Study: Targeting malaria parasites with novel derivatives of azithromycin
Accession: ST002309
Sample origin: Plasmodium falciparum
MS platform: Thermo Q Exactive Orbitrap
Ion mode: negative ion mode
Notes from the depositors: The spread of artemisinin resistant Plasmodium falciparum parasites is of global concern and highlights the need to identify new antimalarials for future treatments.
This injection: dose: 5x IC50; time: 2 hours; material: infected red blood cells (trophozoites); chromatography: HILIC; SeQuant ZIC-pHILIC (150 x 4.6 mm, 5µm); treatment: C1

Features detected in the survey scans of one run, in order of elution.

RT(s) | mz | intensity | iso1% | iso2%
1653 | 377.983 | 4.7e4 | - | -
1653 | 95.980 | 4.7e4 | - | -
1653 | 308.058 | 4.3e4 | - | -
1653 | 342.134 | 3.7e4 | - | -
1654 | 225.197 | 6.4e4 | - | -
1654 | 695.507 | 5.3e4 | - | -
1654 | 157.087 | 4.5e4 | - | -
1654 | 328.155 | 3.8e4 | - | -
1655 | 207.139 | 1.3e5 | - | -
1655 | 168.050 | 1.2e5 | - | -
1655 | 558.296 | 4.4e4 | - | -
1655 | 129.092 | 4.1e4 | - | -
1655 | 236.174 | 4.0e4 | - | -
1656 | 312.011 | 6.9e4 | - | -
1656 | 451.382 | 6.4e4 | - | -
1656 | 323.138 | 5.1e4 | - | -
1656 | 460.270 | 4.0e4 | - | -
1657 | 334.897 | 7.9e4 | - | -
1657 | 115.077 | 6.4e4 | - | -
1658 | 206.155 | 1.1e5 | - | -
1658 | 496.329 | 8.8e4 | - | -
1658 | 193.051 | 5.5e4 | - | -
1659 | 306.077 | 9.3e4 | - | -
1659 | 210.150 | 6.1e4 | - | -
1659 | 98.967 | 4.4e4 | - | -
1660 | 206.047 | 1.4e5 | - | -
1660 | 220.147 | 1.3e5 | - | -
1660 | 593.270 | 6.9e4 | - | -
1660 | 233.155 | 6.4e4 | - | -
1660 | 617.465 | 5.7e4 | - | -
1660 | 570.267 | 3.5e4 | - | -
1661 | 391.297 | 2.7e5 | 31 | -
1661 | 167.058 | 1.5e5 | - | -
1661 | 250.037 | 1.3e5 | - | -
1661 | 225.191 | 1.0e5 | - | -
1661 | 227.177 | 8.9e4 | - | -
1661 | 209.155 | 6.2e4 | - | -
1661 | 517.275 | 5.6e4 | - | -
1661 | 143.071 | 5.3e4 | - | -
1661 | 797.455 | 3.6e4 | - | -
1662 | 641.275 | 5.7e4 | - | -
1663 | 94.993 | 7.3e4 | - | -
1664 | 241.192 | 1.6e5 | - | -
1664 | 154.099 | 7.6e4 | - | -
1664 | 126.905 | 6.9e4 | - | -
1665 | 96.970 | 2.8e5 | - | -
1665 | 221.155 | 2.3e5 | - | -
1665 | 213.161 | 1.9e5 | - | -
1665 | 488.877 | 1.7e5 | - | -
1665 | 292.192 | 1.5e5 | - | -
1665 | 284.268 | 1.2e5 | - | -
1665 | 453.299 | 1.2e5 | - | -
1665 | 246.150 | 1.0e5 | - | -
1665 | 618.391 | 9.1e4 | - | -
1665 | 846.466 | 8.3e4 | - | -
1665 | 253.144 | 4.8e4 | - | -
1665 | 214.181 | 4.6e4 | - | -
1665 | 491.310 | 4.2e4 | - | -
1666 | 235.171 | 2.9e5 | - | -
1666 | 207.150 | 2.5e5 | - | -
1666 | 729.535 | 2.0e5 | - | -
1666 | 571.288 | 1.1e5 | - | -
1666 | 154.087 | 8.0e4 | - | -
1666 | 513.476 | 7.9e4 | - | -
1667 | 775.473 | 1.6e5 | - | -
1667 | 781.585 | 9.2e4 | - | -
1667 | 103.015 | 8.6e4 | - | -
1667 | 306.135 | 4.3e4 | - | -
1667 | 286.178 | 3.0e5 | - | -
1667 | 271.167 | 2.4e5 | - | -
1667 | 138.020 | 2.4e5 | - | -
1667 | 235.121 | 2.2e5 | - | -
1667 | 451.245 | 1.6e5 | - | -
1667 | 225.125 | 1.5e5 | - | -
1667 | 225.114 | 1.4e5 | - | -
1667 | 225.131 | 1.4e5 | - | -
1667 | 579.276 | 1.1e5 | - | -
1667 | 770.571 | 9.7e4 | - | -
1667 | 226.120 | 6.5e4 | - | -
1667 | 238.145 | 5.0e4 | - | -
1667 | 242.082 | 4.6e4 | - | -
1667 | 171.114 | 3.9e4 | - | -
1668 | 169.098 | 1.9e5 | - | -
1668 | 211.145 | 1.2e5 | - | -
1668 | 798.611 | 1.1e5 | - | -
1668 | 744.554 | 5.3e4 | - | -
1668 | 226.995 | 4.8e4 | - | -
1669 | 549.306 | 2.8e5 | 41 | -
1669 | 494.868 | 1.3e5 | - | -
1669 | 207.012 | 9.4e4 | - | -
1669 | 288.172 | 4.9e4 | - | -
1670 | 185.130 | 1.2e5 | - | -
1670 | 569.265 | 1.1e5 | - | -
1670 | 745.512 | 1.0e5 | - | -
1670 | 473.277 | 5.6e4 | - | -
1671 | 287.162 | 2.6e5 | - | -
1671 | 145.123 | 1.9e5 | - | -
1671 | 451.413 | 1.6e5 | - | -
1671 | 738.514 | 1.4e5 | - | -
1671 | 170.119 | 1.0e5 | - | -
1671 | 155.083 | 9.7e4 | - | -
1672 | 225.138 | 2.7e5 | - | -
1672 | 497.335 | 2.0e5 | - | -
1672 | 137.025 | 1.8e5 | - | -
1672 | 133.066 | 1.5e5 | - | -
1672 | 265.147 | 4.9e4 | - | -
1673 | 142.124 | 1.9e5 | - | -
1673 | 702.516 | 1.8e5 | 56 | -
1674 | 237.124 | 3.0e5 | - | -
1674 | 229.171 | 1.9e5 | - | -
1674 | 597.312 | 1.6e5 | - | -
1674 | 513.454 | 6.5e4 | - | -
1674 | 326.188 | 4.8e4 | - | -
1675 | 743.552 | 2.2e5 | - | -
1675 | 112.986 | 2.0e5 | - | -
1675 | 239.140 | 7.1e4 | - | -
1675 | 846.463 | 6.0e4 | - | -
1675 | 134.047 | 5.3e4 | - | -
1676 | 513.250 | 2.3e5 | - | -
1676 | 267.233 | 1.0e5 | - | -
1677 | 116.935 | 1.4e5 | - | -
1677 | 112.833 | 1.4e5 | - | -
1677 | 382.206 | 1.1e5 | - | -
1677 | 92.067 | 4.2e4 | - | -
1678 | 212.075 | 2.5e5 | - | -
1678 | 153.038 | 1.4e5 | - | -
1678 | 239.068 | 1.2e5 | - | -
1678 | 125.900 | 8.8e4 | - | -
1678 | 128.334 | 7.6e4 | - | -
1678 | 115.076 | 7.0e4 | - | -
1678 | 517.335 | 6.1e4 | - | -
1678 | 256.236 | 1.7e5 | - | -
1678 | 194.082 | 1.7e5 | - | -
1678 | 160.077 | 1.4e5 | - | -
1678 | 129.092 | 5.0e4 | - | -
1679 | 198.059 | 2.1e5 | - | -
1679 | 339.200 | 1.5e5 | - | -
1679 | 225.131 | 1.4e5 | - | -
1680 | 536.314 | 2.4e5 | - | -
1680 | 279.233 | 1.4e5 | - | -
1680 | 399.250 | 6.2e4 | - | -
1681 | 513.831 | 2.3e5 | - | -
1681 | 966.667 | 2.0e5 | - | -
1681 | 91.022 | 1.6e5 | - | -
1682 | 183.013 | 1.4e5 | - | -
1682 | 166.957 | 1.3e5 | - | -
1682 | 169.376 | 4.1e4 | - | -
1683 | 451.382 | 2.6e5 | - | -
1683 | 845.463 | 2.3e5 | - | -
1683 | 903.665 | 1.8e5 | 66 | -
1683 | 721.461 | 1.5e5 | - | -
1684 | 763.493 | 2.2e5 | - | -
1684 | 482.331 | 1.8e5 | - | -
1684 | 277.182 | 6.1e4 | - | -
1684 | 184.876 | 5.8e4 | - | -
1685 | 713.474 | 3.0e5 | 49 | 48
1685 | 227.202 | 2.8e5 | - | -
1685 | 199.170 | 2.0e5 | - | -
1685 | 230.155 | 1.8e5 | - | -
1685 | 723.502 | 1.6e5 | - | -
1685 | 299.201 | 5.8e4 | - | -
1686 | 213.186 | 2.9e5 | - | -
1686 | 225.202 | 2.4e5 | - | -
1686 | 114.936 | 1.8e5 | - | -
1686 | 451.414 | 1.3e5 | - | -
1686 | 241.072 | 1.3e5 | - | -
1686 | 526.317 | 1.1e5 | - | -
1686 | 513.431 | 9.7e4 | - | -
1687 | 451.245 | 1.6e5 | - | -
1687 | 266.089 | 5.5e4 | - | -
1688 | 225.125 | 1.9e5 | - | -
1688 | 241.217 | 1.9e5 | - | -
1688 | 823.478 | 1.8e5 | - | -
1688 | 451.225 | 1.8e5 | - | -
1688 | 269.248 | 1.2e5 | - | -
1689 | 513.409 | 2.7e5 | - | -
1689 | 513.394 | 1.5e5 | - | -
1689 | 798.610 | 1.2e5 | - | -
1689 | 454.338 | 2.9e5 | - | -
1689 | 267.233 | 1.3e5 | - | -
1690 | 481.333 | 1.6e5 | - | -
1690 | 677.617 | 1.1e5 | - | -
1690 | 198.059 | 5.4e4 | - | -
1691 | 805.443 | 1.1e5 | - | -
1691 | 129.092 | 3.8e4 | - | -
1692 | 225.203 | 1.9e5 | - | -
1695 | 557.293 | 2.6e5 | - | -
1695 | 619.294 | 1.3e5 | - | -
1696 | 783.462 | 2.6e5 | 54 | -
1696 | 227.130 | 7.3e4 | - | -
1697 | 183.013 | 3.9e4 | - | -
1699 | 495.293 | 2.7e5 | - | -
1699 | 846.464 | 9.9e4 | - | -
1699 | 558.297 | 9.3e4 | - | -
1699 | 929.444 | 7.5e4 | 31 | -
1700 | 517.274 | 1.1e5 | - | -
1700 | 867.443 | 8.0e4 | - | -
1700 | 235.121 | 5.6e4 | - | -
1701 | 742.555 | 1.6e5 | - | -
1701 | 579.276 | 1.3e5 | 43 | -
